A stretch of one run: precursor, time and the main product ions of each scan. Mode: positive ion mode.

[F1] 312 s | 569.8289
peak	MZ	Relative intensity
1	171.1494	215
2	185.1638	271
3	199.1070	173
4	213.1595	330
5	227.1018	342
6	229.1527	246
7	245.1127	999
8	342.1798	315
9	358.1982	370
10	455.2635	334

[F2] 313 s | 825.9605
peak	MZ	Relative intensity
1	227.1020	239
2	230.1129	159
3	344.1805	999
4	345.1841	176
5	583.3240	343
6	584.3261	130
7	626.3501	184
8	707.4094	260
9	725.4196	662
10	726.4225	272

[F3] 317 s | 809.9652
peak	MZ	Relative intensity
1	200.1381	26
2	228.1336	21
3	263.1379	135
4	264.1411	22
5	360.1902	999
6	361.1941	211
7	362.1952	30
8	459.2586	42
9	638.3494	34

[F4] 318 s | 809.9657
peak	MZ	Relative intensity
1	200.1387	26
2	228.1336	22
3	263.1376	138
4	264.1421	23
5	360.1906	999
6	361.1940	213
7	362.1952	29
8	459.2572	48
9	555.3130	22
10	638.3497	34

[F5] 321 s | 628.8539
peak	MZ	Relative intensity
1	173.1281	227
2	197.1269	168
3	229.1539	430
4	245.1128	999
5	340.1611	300
6	342.1819	171
7	383.2288	272
8	453.2447	305
9	455.2660	186
10	583.3253	232

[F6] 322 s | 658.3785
peak	MZ	Relative intensity
1	229.1542	322
2	245.1128	999
3	246.1161	146
4	332.1443	92
5	342.1798	177
6	455.2658	141
7	472.2893	95
8	530.2971	159
9	583.3234	375
10	584.3250	130

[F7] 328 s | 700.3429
peak	MZ	Relative intensity
1	212.1021	249
2	229.1535	999
3	230.1573	139
4	243.0971	141
5	314.1340	186
6	344.1811	128
7	440.2479	320
8	441.2506	87
9	534.2175	195
10	583.3250	101

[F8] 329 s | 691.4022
peak	MZ	Relative intensity
1	199.1074	264
2	215.1382	477
3	227.1020	490
4	272.1592	278
5	342.1808	269
6	344.1805	999
7	455.2638	320
8	478.2654	266
9	583.3235	858
10	584.3266	333

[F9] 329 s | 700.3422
peak	MZ	Relative intensity
1	183.1488	195
2	211.1444	244
3	212.1011	185
4	227.1006	172
5	229.1531	999
6	245.1150	175
7	342.1794	167
8	344.1806	378
9	440.2484	220
10	583.3241	315

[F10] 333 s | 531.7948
peak	MZ	Relative intensity
1	169.1339	70
2	183.1119	209
3	183.1484	96
4	215.1379	999
5	216.1416	95
6	229.1530	594
7	272.1598	101
8	275.1753	193
9	308.1952	87
10	409.2432	119

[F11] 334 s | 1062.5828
peak	MZ	Relative intensity
1	215.1373	215
2	409.2416	236
3	519.2887	215
4	537.2997	352
5	620.3401	190
6	638.3500	999
7	639.3514	366
8	848.4537	412
9	852.4841	992
10	853.4869	431

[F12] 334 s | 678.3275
peak	MZ	Relative intensity
1	199.0705	172
2	212.1027	170
3	229.1538	999
4	230.1576	115
5	244.1289	88
6	245.1136	91
7	270.1068	117
8	440.2485	252
9	534.2167	249
10	647.3021	143

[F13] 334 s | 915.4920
peak	MZ	Relative intensity
1	229.1535	519
2	244.1288	212
3	245.1138	575
4	274.0913	283
5	286.1758	202
6	289.1530	393
7	383.2274	999
8	384.2300	186
9	583.3223	255
10	627.3497	229

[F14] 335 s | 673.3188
peak	MZ	Relative intensity
1	147.0755	161
2	197.1278	41
3	227.1025	80
4	244.1281	999
5	245.1176	158
6	267.1328	241
7	268.1369	38
8	296.1963	41
9	342.1800	35
10	670.4044	37

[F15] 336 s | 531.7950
peak	MZ	Relative intensity
1	183.1120	188
2	183.1470	131
3	211.1439	126
4	215.1380	999
5	216.1425	123
6	229.1535	770
7	230.1567	95
8	272.1576	120
9	275.1746	197
10	409.2449	96

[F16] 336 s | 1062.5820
peak	MZ	Relative intensity
1	229.1547	370
2	244.1285	379
3	245.1124	501
4	344.1792	341
5	537.3008	314
6	638.3510	999
7	639.3494	342
8	848.4498	427
9	852.4809	923
10	853.4844	425

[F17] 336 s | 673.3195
peak	MZ	Relative intensity
1	130.0636	28
2	147.0761	179
3	226.1173	31
4	227.1024	69
5	229.1538	28
6	244.1283	999
7	245.1283	134
8	267.1328	240
9	268.1357	43
10	296.1956	27

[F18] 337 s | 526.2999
peak	MZ	Relative intensity
1	215.1381	344
2	227.1535	277
3	229.1535	999
4	230.1571	126
5	245.1141	132
6	267.1328	182
7	312.1700	247
8	395.2286	298
9	413.2165	236
10	526.2975	139

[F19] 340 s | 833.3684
peak	MZ	Relative intensity
1	136.0735	151
2	229.1525	379
3	244.1289	133
4	245.1162	152
5	260.1231	999
6	261.1243	163
7	326.2066	489
8	340.1507	315
9	383.1949	210
10	411.1866	525

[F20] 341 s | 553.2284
peak	MZ	Relative intensity
1	120.0820	164
2	166.0884	89
3	181.0957	149
4	183.1480	204
5	209.0914	117
6	211.1448	91
7	229.1534	999
8	230.1568	229
9	231.1114	98
10	551.3433	181

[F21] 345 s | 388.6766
peak	MZ	Relative intensity
1	136.0751	782
2	159.0765	74
3	185.0917	108
4	197.1275	999
5	198.1306	112
6	203.1016	965
7	204.1048	65
8	225.1231	485
9	340.1485	556
10	341.1513	67

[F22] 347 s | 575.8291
peak	MZ	Relative intensity
1	155.0806	92
2	195.1137	79
3	198.0865	419
4	217.1332	110
5	229.1537	999
6	230.1566	152
7	274.1559	102
8	317.1588	159
9	345.1541	92
10	347.1464	70

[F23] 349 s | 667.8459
peak	MZ	Relative intensity
1	120.0803	76
2	229.1541	90
3	244.1277	560
4	245.1288	101
5	278.1489	92
6	296.1589	77
7	341.1809	999
8	342.1826	188
9	526.2692	84
10	599.3157	93

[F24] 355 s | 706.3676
peak	MZ	Relative intensity
1	230.1122	999
2	231.1151	100
3	312.1537	104
4	337.2228	208
5	365.2164	236
6	383.2277	248
7	411.2214	433
8	574.2864	121
9	594.3212	180
10	609.3387	171

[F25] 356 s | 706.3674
peak	MZ	Relative intensity
1	230.1126	999
2	231.1145	99
3	312.1533	103
4	337.2219	207
5	365.2179	238
6	383.2272	207
7	411.2226	394
8	574.2858	90
9	594.3231	173
10	609.3387	129

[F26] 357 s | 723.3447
peak	MZ	Relative intensity
1	212.1021	251
2	229.1536	999
3	280.2003	150
4	289.1021	110
5	360.1376	138
6	379.1960	117
7	439.2914	343
8	440.2480	248
9	440.2919	113
10	534.2202	180

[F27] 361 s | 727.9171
peak	MZ	Relative intensity
1	169.1346	111
2	229.1548	256
3	230.1162	79
4	244.1276	999
5	245.1289	107
6	409.2054	95
7	437.2010	201
8	440.2530	119
9	550.2867	147
10	607.3102	96

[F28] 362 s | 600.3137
peak	MZ	Relative intensity
1	116.0712	135
2	183.1488	405
3	211.1433	370
4	217.1332	267
5	229.1548	122
6	245.1275	146
7	247.1172	999
8	248.1206	121
9	275.1136	480
10	326.2043	128

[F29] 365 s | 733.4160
peak	MZ	Relative intensity
1	212.1384	452
2	227.1019	407
3	229.1542	455
4	230.1167	149
5	240.1335	167
6	244.1297	211
7	245.1136	216
8	344.1805	999
9	455.2634	169
10	583.3245	465

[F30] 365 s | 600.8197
peak	MZ	Relative intensity
1	211.1427	307
2	217.1336	196
3	229.1537	670
4	247.1187	245
5	275.1118	265
6	286.1758	227
7	360.1908	214
8	383.2275	999
9	384.2302	232
10	411.2239	285

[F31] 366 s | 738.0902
peak	MZ	Relative intensity
1	226.1541	476
2	227.1003	307
3	229.1545	353
4	245.1129	208
5	254.1492	296
6	342.1797	200
7	344.1806	999
8	345.1847	208
9	583.3223	574
10	638.3539	208

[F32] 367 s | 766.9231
peak	MZ	Relative intensity
1	227.1012	280
2	344.1801	900
3	381.2125	242
4	409.2068	689
5	480.2789	193
6	508.2756	999
7	509.2794	281
8	583.3222	681
9	584.3257	217
10	607.3451	423

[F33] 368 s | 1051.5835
peak	MZ	Relative intensity
1	245.1128	659
2	342.1804	170
3	455.2641	258
4	583.3214	999
5	584.3249	297
6	807.4824	206
7	827.4312	862
8	828.4334	377
9	829.4374	126
10	1051.5851	145

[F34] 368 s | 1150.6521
peak	MZ	Relative intensity
1	344.1806	239
2	455.2645	254
3	472.2384	194
4	583.3231	999
5	584.3279	361
6	807.4773	340
7	808.4822	144
8	926.4977	687
9	927.5041	374
10	1150.6538	206

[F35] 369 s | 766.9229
peak	MZ	Relative intensity
1	227.1012	254
2	344.1795	983
3	381.2110	346
4	409.2072	852
5	480.2798	240
6	508.2758	999
7	509.2780	253
8	583.3229	685
9	584.3265	245
10	607.3452	396

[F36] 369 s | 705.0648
peak	MZ	Relative intensity
1	133.0853	95
2	226.1539	276
3	229.1543	109
4	244.1269	202
5	245.1129	999
6	246.1150	124
7	254.1488	170
8	342.1790	171
9	455.2658	100
10	583.3231	290

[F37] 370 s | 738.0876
peak	MZ	Relative intensity
1	226.1535	490
2	227.1016	389
3	229.1534	321
4	244.1279	205
5	245.1150	186
6	254.1492	390
7	344.1802	999
8	455.2624	200
9	583.3248	588
10	584.3259	217

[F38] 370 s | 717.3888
peak	MZ	Relative intensity
1	169.1322	124
2	245.1118	999
3	381.2094	185
4	409.2052	413
5	455.2639	128
6	508.2738	427
7	509.2780	118
8	583.3219	437
9	584.3248	135
10	607.3437	144

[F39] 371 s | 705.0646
peak	MZ	Relative intensity
1	226.1536	232
2	229.1533	134
3	244.1274	299
4	245.1126	999
5	246.1156	103
6	254.1488	160
7	342.1801	117
8	411.1847	116
9	583.3209	277
10	584.3240	107

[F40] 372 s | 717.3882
peak	MZ	Relative intensity
1	169.1324	133
2	245.1120	999
3	381.2122	201
4	409.2067	433
5	455.2630	144
6	508.2746	466
7	509.2784	130
8	583.3229	441
9	584.3263	159
10	607.3437	143

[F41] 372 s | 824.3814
peak	MZ	Relative intensity
1	212.1025	193
2	229.1539	999
3	230.1574	150
4	376.1486	149
5	440.2487	712
6	473.1671	186
7	491.1764	680
8	534.2194	268
9	562.2143	436
10	647.3027	166

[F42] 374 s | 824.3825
peak	MZ	Relative intensity
1	212.1015	233
2	229.1539	999
3	440.2489	530
4	473.1684	178
5	491.1759	597
6	492.1780	142
7	534.2182	238
8	562.2128	344
9	563.2155	140
10	647.3018	143

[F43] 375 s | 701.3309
peak	MZ	Relative intensity
1	212.1014	179
2	227.0647	132
3	229.1538	999
4	230.1562	163
5	245.0757	293
6	245.1128	428
7	316.1118	272
8	440.2483	268
9	534.2190	176
10	583.3206	134

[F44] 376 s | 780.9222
peak	MZ	Relative intensity
1	166.0862	303
2	227.1037	291
3	229.1530	552
4	244.1293	319
5	245.1150	275
6	344.1801	999
7	409.2059	278
8	437.2001	563
9	536.2713	620
10	583.3235	519

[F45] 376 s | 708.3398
peak	MZ	Relative intensity
1	212.1018	169
2	226.1543	141
3	229.1534	999
4	230.1583	137
5	241.0809	137
6	245.1126	790
7	330.1301	212
8	440.2464	300
9	534.2232	162
10	583.3203	186

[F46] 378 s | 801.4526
peak	MZ	Relative intensity
1	215.1382	92
2	229.1555	164
3	244.1285	83
4	245.1123	90
5	263.1360	154
6	344.1787	89
7	360.1909	999
8	361.1935	235
9	638.3554	103
10	799.5056	144

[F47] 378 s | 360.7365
peak	MZ	Relative intensity
1	140.1419	469
2	147.0763	127
3	154.1598	213
4	170.0585	164
5	227.1013	155
6	244.1295	391
7	253.2276	999
8	254.2339	101
9	281.2220	840
10	282.2245	98

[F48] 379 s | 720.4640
peak	MZ	Relative intensity
1	227.1014	138
2	229.1536	246
3	244.1285	999
4	253.2272	365
5	281.2208	427
6	344.1798	120
7	378.2727	112
8	440.2463	170
9	455.2667	122
10	583.3251	121

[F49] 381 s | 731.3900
peak	MZ	Relative intensity
1	133.0861	165
2	229.1544	213
3	245.1127	999
4	344.1772	237
5	409.2044	154
6	437.2022	304
7	455.2618	132
8	536.2697	330
9	583.3253	526
10	584.3298	136

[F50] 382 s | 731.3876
peak	MZ	Relative intensity
1	169.1334	177
2	227.0999	206
3	229.1539	264
4	245.1123	999
5	344.1795	234
6	409.2053	171
7	437.2036	289
8	536.2654	281
9	583.3237	425
10	584.3245	186

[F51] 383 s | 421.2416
peak	MZ	Relative intensity
1	120.0803	46
2	130.0659	56
3	151.1210	427
4	170.0614	51
5	176.0671	52
6	179.1166	244
7	188.1367	67
8	207.1113	999
9	208.1137	76
10	215.1384	196

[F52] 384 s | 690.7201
peak	MZ	Relative intensity
1	229.1543	382
2	244.1280	162
3	245.1126	999
4	246.1153	153
5	342.1812	128
6	440.2490	109
7	455.2676	107
8	583.3257	353
9	584.3259	142
10	638.3506	142

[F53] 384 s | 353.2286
peak	MZ	Relative intensity
1	120.0789	84
2	131.0867	100
3	143.0849	130
4	158.0627	88
5	168.0758	88
6	172.0082	148
7	217.0806	79
8	220.1065	84
9	308.1572	82
10	353.2289	999

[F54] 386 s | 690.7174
peak	MZ	Relative intensity
1	133.0850	226
2	177.1122	153
3	229.1537	261
4	245.1123	999
5	246.1137	93
6	406.1971	103
7	455.2627	111
8	583.3213	248
9	584.3305	109
10	638.3537	128

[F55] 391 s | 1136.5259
peak	MZ	Relative intensity
1	284.1237	213
2	344.1799	187
3	397.2072	338
4	496.2766	296
5	610.3193	255
6	825.4367	418
7	923.4127	999
8	924.4184	429
9	1038.5441	200
10	1136.5293	998

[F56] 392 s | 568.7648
peak	MZ	Relative intensity
1	133.0847	129
2	155.0804	183
3	169.0965	155
4	186.1228	999
5	201.1230	339
6	214.1186	203
7	284.1226	539
8	312.1544	246
9	369.2104	180
10	397.2055	394

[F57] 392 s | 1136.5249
peak	MZ	Relative intensity
1	397.2069	367
2	610.3159	245
3	625.3177	212
4	709.3912	236
5	825.4332	463
6	826.4346	239
7	923.4138	691
8	924.4161	378
9	1038.5435	250
10	1136.5228	999

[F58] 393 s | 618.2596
peak	MZ	Relative intensity
1	133.0863	628
2	177.1100	710
3	186.1242	333
4	229.1548	516
5	244.1281	999
6	341.1811	556
7	375.1355	489
8	477.9896	363
9	540.0037	873
10	616.2966	353

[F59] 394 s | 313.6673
peak	MZ	Relative intensity
1	116.0692	161
2	156.1012	62
3	178.0588	133
4	183.1509	55
5	205.0712	62
6	206.0553	431
7	273.1338	999
8	274.1352	208
9	301.1305	190
10	302.1275	54

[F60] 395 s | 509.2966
peak	MZ	Relative intensity
1	116.0715	125
2	133.0857	151
3	156.1032	197
4	177.1111	80
5	183.1471	121
6	227.1120	109
7	229.1511	231
8	273.1307	77
9	281.1490	999
10	282.1502	122

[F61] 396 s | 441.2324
peak	MZ	Relative intensity
1	120.0848	226
2	128.1080	93
3	133.0603	165
4	167.0803	106
5	169.0774	104
6	184.1314	255
7	213.0863	537
8	229.1571	94
9	230.1133	999
10	231.1091	138

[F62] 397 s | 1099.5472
peak	MZ	Relative intensity
1	230.1125	219
2	337.2220	416
3	338.2258	77
4	359.1580	120
5	365.2175	714
6	366.2178	160
7	440.2498	74
8	594.3237	999
9	595.3264	295
10	596.3288	86

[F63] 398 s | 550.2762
peak	MZ	Relative intensity
1	133.0861	359
2	155.0811	260
3	177.1116	247
4	183.1478	357
5	229.1529	316
6	230.1127	999
7	252.1327	161
8	337.2218	459
9	359.1591	294
10	365.2167	230

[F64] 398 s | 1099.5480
peak	MZ	Relative intensity
1	230.1132	203
2	337.2207	367
3	338.2266	77
4	359.1577	104
5	365.2166	737
6	366.2203	147
7	440.2477	74
8	506.2287	78
9	594.3245	999
10	595.3273	330

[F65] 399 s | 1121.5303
peak	MZ	Relative intensity
1	230.1134	234
2	245.1125	176
3	337.2233	250
4	365.2155	529
5	366.2207	221
6	440.2450	135
7	594.3229	639
8	595.3232	482
9	596.3298	170
10	1121.5323	999

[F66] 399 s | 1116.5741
peak	MZ	Relative intensity
1	230.1129	190
2	337.2222	324
3	338.2290	80
4	359.1562	102
5	365.2166	692
6	366.2184	154
7	440.2568	82
8	594.3246	999
9	595.3254	342
10	870.4384	93

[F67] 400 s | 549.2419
peak	MZ	Relative intensity
1	133.0862	999
2	177.1122	579
3	183.1495	229
4	191.1284	250
5	229.1530	849
6	230.1120	751
7	241.0804	221
8	244.0898	215
9	337.2203	393
10	359.1572	225

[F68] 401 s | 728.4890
peak	MZ	Relative intensity
1	133.0851	999
2	147.1008	146
3	175.0941	168
4	177.1110	832
5	191.1262	281
6	221.1374	226
7	229.1555	294
8	235.1570	167
9	244.1290	133
10	245.1092	175

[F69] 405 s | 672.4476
peak	MZ	Relative intensity
1	129.0902	157
2	133.0851	999
3	146.0933	124
4	147.1011	206
5	173.1156	162
6	177.1114	725
7	191.1255	261
8	221.1370	277
9	244.1291	222
10	245.1115	249

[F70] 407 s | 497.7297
peak	MZ	Relative intensity
1	116.0701	999
2	133.0873	608
3	136.0734	536
4	191.1283	230
5	233.1268	355
6	244.0935	329
7	253.2276	283
8	267.1342	357
9	359.1167	574
10	461.1676	235

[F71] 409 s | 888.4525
peak	MZ	Relative intensity
1	155.0813	51
2	229.1540	484
3	230.1530	72
4	286.1766	200
5	337.2234	55
6	359.1583	228
7	365.2152	42
8	383.2278	999
9	384.2318	192
10	506.2285	49

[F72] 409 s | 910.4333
peak	MZ	Relative intensity
1	133.0859	47
2	229.1542	180
3	244.1295	47
4	344.1814	44
5	383.2280	162
6	384.2317	176
7	385.2351	44
8	797.3554	94
9	798.3541	42
10	910.4334	999

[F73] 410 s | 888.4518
peak	MZ	Relative intensity
1	155.0800	58
2	229.1534	511
3	230.1571	59
4	286.1754	189
5	337.2199	50
6	359.1590	275
7	360.1597	84
8	383.2281	999
9	384.2321	208
10	506.2266	49

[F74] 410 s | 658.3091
peak	MZ	Relative intensity
1	133.0853	193
2	147.1002	33
3	177.1107	89
4	183.1488	29
5	229.1548	29
6	245.1123	999
7	246.1154	150
8	267.1328	267
9	268.1357	42
10	303.1817	29

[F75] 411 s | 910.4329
peak	MZ	Relative intensity
1	133.0871	103
2	177.1128	69
3	229.1548	154
4	230.1578	74
5	244.1273	74
6	359.1577	61
7	383.2298	260
8	384.2318	145
9	797.3446	111
10	910.4319	999

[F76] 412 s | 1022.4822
peak	MZ	Relative intensity
1	229.1535	191
2	244.1275	586
3	383.1942	197
4	397.2080	244
5	496.2746	609
6	583.3268	169
7	673.3510	307
8	924.4946	358
9	925.5130	178
10	1022.4814	999

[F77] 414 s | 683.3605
peak	MZ	Relative intensity
1	133.0596	41
2	133.0857	99
3	177.1113	74
4	213.0864	93
5	221.1377	22
6	230.1123	999
7	231.1144	111
8	327.1917	40
9	355.1852	123
10	356.1877	25

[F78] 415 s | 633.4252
peak	MZ	Relative intensity
1	129.0899	143
2	133.0855	999
3	134.0883	104
4	146.0932	142
5	147.1006	178
6	153.1007	155
7	173.1152	125
8	177.1116	778
9	191.1283	288
10	221.1369	234

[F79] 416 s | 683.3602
peak	MZ	Relative intensity
1	133.0603	40
2	133.0846	62
3	177.1112	32
4	213.0852	110
5	230.1123	999
6	231.1151	105
7	244.1278	26
8	327.1899	47
9	329.1799	33
10	355.1846	90

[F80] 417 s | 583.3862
peak	MZ	Relative intensity
1	103.0750	117
2	129.0898	121
3	133.0851	999
4	147.1008	268
5	173.1167	168
6	177.1117	829
7	178.1135	120
8	191.1262	274
9	221.1350	152
10	235.1531	125

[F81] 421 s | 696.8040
peak	MZ	Relative intensity
1	102.0687	109
2	129.0904	182
3	133.0849	999
4	147.1006	228
5	173.1166	148
6	175.1137	137
7	177.1124	650
8	191.1287	310
9	221.1384	155
10	235.1543	140

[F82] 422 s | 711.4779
peak	MZ	Relative intensity
1	129.0905	156
2	133.0851	987
3	147.1022	268
4	173.1173	121
5	177.1117	999
6	191.1291	253
7	221.1371	149
8	229.1545	227
9	235.1552	198
10	246.1676	122

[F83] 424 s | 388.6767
peak	MZ	Relative intensity
1	136.0750	731
2	137.0793	97
3	159.0776	322
4	185.0915	79
5	197.1281	824
6	203.1016	999
7	225.1235	184
8	233.1280	81
9	340.1485	138
10	383.1916	66

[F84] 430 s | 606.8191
peak	MZ	Relative intensity
1	133.0856	905
2	136.0750	421
3	147.1011	306
4	173.1153	261
5	177.1116	884
6	191.1255	405
7	221.1370	246
8	230.1135	999
9	235.1542	227
10	337.2219	449

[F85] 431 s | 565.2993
peak	MZ	Relative intensity
1	133.0856	343
2	177.1116	345
3	191.1287	137
4	193.0957	706
5	213.0883	130
6	221.0911	377
7	226.1198	435
8	230.1137	999
9	339.2028	115
10	468.2431	285

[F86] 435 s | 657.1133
peak	MZ	Relative intensity
1	101.0611	132
2	129.0905	165
3	133.0854	999
4	147.0993	304
5	177.1115	932
6	191.1263	529
7	205.1454	165
8	221.1376	175
9	229.1563	174
10	235.1522	289

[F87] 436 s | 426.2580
peak	MZ	Relative intensity
1	121.0886	92
2	133.0679	103
3	169.1322	90
4	199.0882	284
5	203.1004	236
6	211.1449	126
7	215.1380	999
8	216.1476	156
9	227.0811	416
10	296.1402	93

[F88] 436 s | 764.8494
peak	MZ	Relative intensity
1	129.0904	151
2	133.0849	999
3	147.1011	315
4	173.1159	145
5	177.1102	870
6	191.1250	406
7	197.1283	178
8	221.1392	185
9	229.1529	330
10	453.1892	202

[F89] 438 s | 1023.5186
peak	MZ	Relative intensity
1	133.0828	57
2	229.1531	186
3	244.1280	56
4	245.1136	96
5	383.2279	325
6	384.2318	169
7	627.3578	76
8	628.3569	98
9	827.4247	56
10	1023.5208	999

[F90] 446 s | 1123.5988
peak	MZ	Relative intensity
1	295.1642	450
2	344.1815	632
3	392.2167	532
4	472.2400	324
5	511.2925	325
6	539.2866	999
7	540.2850	343
8	583.3237	511
9	652.3692	875
10	653.3792	338

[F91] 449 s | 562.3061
peak	MZ	Relative intensity
1	177.1092	410
2	199.1063	487
3	217.1326	441
4	227.1028	772
5	229.1173	459
6	245.1274	999
7	295.1630	932
8	344.1821	862
9	358.2129	418
10	486.2664	386

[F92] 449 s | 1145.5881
peak	MZ	Relative intensity
1	326.2051	125
2	344.1806	213
3	392.2183	151
4	472.2452	180
5	539.2871	262
6	540.2889	170
7	583.3229	253
8	652.3712	255
9	653.3690	167
10	1145.5906	999

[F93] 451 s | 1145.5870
peak	MZ	Relative intensity
1	229.1559	203
2	244.1306	126
3	245.1131	149
4	295.1614	155
5	344.1847	237
6	472.2419	129
7	583.3184	159
8	652.3730	145
9	653.3755	161
10	1145.5920	999

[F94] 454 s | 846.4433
peak	MZ	Relative intensity
1	119.0850	999
2	120.0883	80
3	129.0549	46
4	135.0800	410
5	136.0827	44
6	147.0642	67
7	281.1374	327
8	415.2096	862
9	416.2134	218
10	437.1920	299

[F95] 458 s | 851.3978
peak	MZ	Relative intensity
1	133.0876	133
2	177.1092	226
3	197.1316	80
4	215.1382	89
5	227.1043	98
6	229.1542	228
7	230.1124	155
8	244.1324	83
9	437.1928	999
10	438.1982	211

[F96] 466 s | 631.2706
peak	MZ	Relative intensity
1	147.0780	106
2	183.0901	114
3	184.0748	260
4	188.0715	73
5	229.0965	999
6	229.1534	148
7	230.0990	129
8	241.0856	126
9	258.1055	227
10	259.1103	106

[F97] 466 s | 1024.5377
peak	MZ	Relative intensity
1	245.1115	619
2	295.1642	626
3	373.1710	236
4	392.2157	542
5	511.2879	218
6	539.2856	999
7	540.2889	316
8	583.3231	380
9	652.3679	558
10	653.3721	242

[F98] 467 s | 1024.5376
peak	MZ	Relative intensity
1	245.1140	737
2	295.1650	717
3	314.1834	223
4	373.1703	285
5	392.2156	612
6	511.2902	357
7	539.2850	999
8	540.2897	302
9	583.3227	574
10	652.3695	610

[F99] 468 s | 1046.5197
peak	MZ	Relative intensity
1	229.1561	87
2	245.1158	162
3	295.1605	118
4	392.2200	116
5	539.2827	156
6	540.2895	119
7	583.3251	124
8	652.3802	88
9	653.3773	118
10	1046.5173	999

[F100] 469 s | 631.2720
peak	MZ	Relative intensity
1	147.0759	78
2	184.0753	202
3	211.1432	128
4	229.0964	999
5	230.0980	170
6	240.1020	90
7	241.0803	139
8	258.1077	222
9	276.1247	69
10	283.1443	113

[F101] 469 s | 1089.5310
peak	MZ	Relative intensity
1	233.1280	344
2	261.1226	649
3	279.1339	165
4	376.1846	999
5	377.1928	295
6	454.1956	583
7	601.2621	750
8	602.2626	331
9	714.3444	445
10	715.3478	168

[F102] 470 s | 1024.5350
peak	MZ	Relative intensity
1	245.1128	485
2	295.1638	775
3	373.1684	246
4	392.2155	773
5	511.2904	435
6	539.2830	999
7	540.2855	306
8	583.3203	428
9	652.3708	669
10	653.3720	246

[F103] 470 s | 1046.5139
peak	MZ	Relative intensity
1	245.1148	104
2	392.2169	96
3	539.2800	87
4	540.2886	84
5	583.3257	102
6	584.3213	99
7	652.3682	86
8	653.3800	122
9	654.3623	57
10	1046.5172	999

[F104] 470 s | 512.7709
peak	MZ	Relative intensity
1	217.1333	314
2	245.1141	999
3	246.1160	135
4	283.1266	156
5	295.1657	302
6	342.1789	101
7	392.2176	156
8	427.2710	114
9	455.2664	107
10	456.2611	111

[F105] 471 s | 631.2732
peak	MZ	Relative intensity
1	183.0914	124
2	184.0743	207
3	211.1431	90
4	229.0956	999
5	229.1563	111
6	230.0992	132
7	241.0798	156
8	258.1078	141
9	283.1465	115
10	485.2032	83

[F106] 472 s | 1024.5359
peak	MZ	Relative intensity
1	245.1126	536
2	295.1646	771
3	355.1603	255
4	392.2152	782
5	511.2897	297
6	539.2861	999
7	540.2908	302
8	583.3239	519
9	652.3700	595
10	653.3760	244

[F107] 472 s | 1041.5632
peak	MZ	Relative intensity
1	245.1113	492
2	295.1615	456
3	373.1726	410
4	392.2159	334
5	539.2842	848
6	540.2846	315
7	583.3243	425
8	652.3698	999
9	653.3740	411
10	780.4232	306

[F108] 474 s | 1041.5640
peak	MZ	Relative intensity
1	245.1135	922
2	295.1635	544
3	373.1699	245
4	392.2165	652
5	539.2865	999
6	540.2928	270
7	583.3217	548
8	652.3672	691
9	653.3771	248
10	780.4350	287

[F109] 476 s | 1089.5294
peak	MZ	Relative intensity
1	229.1541	284
2	233.1222	231
3	261.1221	738
4	376.1843	959
5	377.1884	309
6	454.1972	901
7	601.2635	999
8	602.2556	382
9	714.3489	492
10	715.3448	188

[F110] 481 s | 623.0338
peak	MZ	Relative intensity
1	291.9361	99
2	351.9660	103
3	393.9702	231
4	455.9863	180
5	475.9887	194
6	477.9925	391
7	540.0057	903
8	541.0072	101
9	558.0131	331
10	623.0312	999

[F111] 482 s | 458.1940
peak	MZ	Relative intensity
1	122.0248	73
2	143.1249	141
3	154.0473	144
4	170.0580	155
5	188.0638	100
6	197.1455	85
7	211.1436	106
8	213.0617	80
9	229.1547	999
10	249.0339	79

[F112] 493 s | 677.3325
peak	MZ	Relative intensity
1	133.0877	140
2	183.1482	90
3	217.1393	85
4	229.1504	151
5	299.2605	95
6	339.2467	98
7	361.0659	103
8	515.2805	999
9	516.2846	142
10	677.3362	850

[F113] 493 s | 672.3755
peak	MZ	Relative intensity
1	155.0791	84
2	169.1343	100
3	225.2195	233
4	243.2296	100
5	245.1057	89
6	299.2556	999
7	300.2585	154
8	317.2650	135
9	473.2810	161
10	537.2607	93

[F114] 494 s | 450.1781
peak	MZ	Relative intensity
1	130.0639	837
2	131.0652	69
3	245.1053	676
4	246.1105	183
5	257.1069	269
6	258.1175	71
7	275.1176	365
8	303.1111	136
9	321.1216	999
10	322.1219	182

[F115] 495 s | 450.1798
peak	MZ	Relative intensity
1	130.0650	678
2	131.0666	159
3	158.0584	92
4	245.1067	626
5	246.1123	283
6	257.1068	200
7	259.1172	108
8	275.1153	213
9	321.1211	999
10	322.1244	204

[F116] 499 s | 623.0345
peak	MZ	Relative intensity
1	331.9494	128
2	393.9701	156
3	413.9796	105
4	455.9773	187
5	475.9953	179
6	477.9899	336
7	540.0025	999
8	541.0059	160
9	558.0123	332
10	623.0315	734

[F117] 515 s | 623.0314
peak	MZ	Relative intensity
1	351.9544	157
2	393.9690	395
3	413.9852	141
4	415.9713	215
5	455.9891	144
6	475.9950	257
7	477.9900	230
8	540.0061	847
9	558.0179	290
10	623.0328	999

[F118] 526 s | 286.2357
peak	MZ	Relative intensity
1	116.0725	88
2	132.1022	119
3	137.0096	86
4	153.0029	195
5	155.0194	512
6	156.0157	81
7	156.9981	82
8	171.0139	999
9	172.0151	145
10	173.1239	80

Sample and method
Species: Staphylococcus aureus
Acquired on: maXis
This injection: material: culture supernatant XAD16 extract; treatment: monoculture; setting: anaerobic culture; method: C18 reversed phase, ESI positive, maXis Q-TOF; strain: JE2; medium: BHI liquid medium
Project: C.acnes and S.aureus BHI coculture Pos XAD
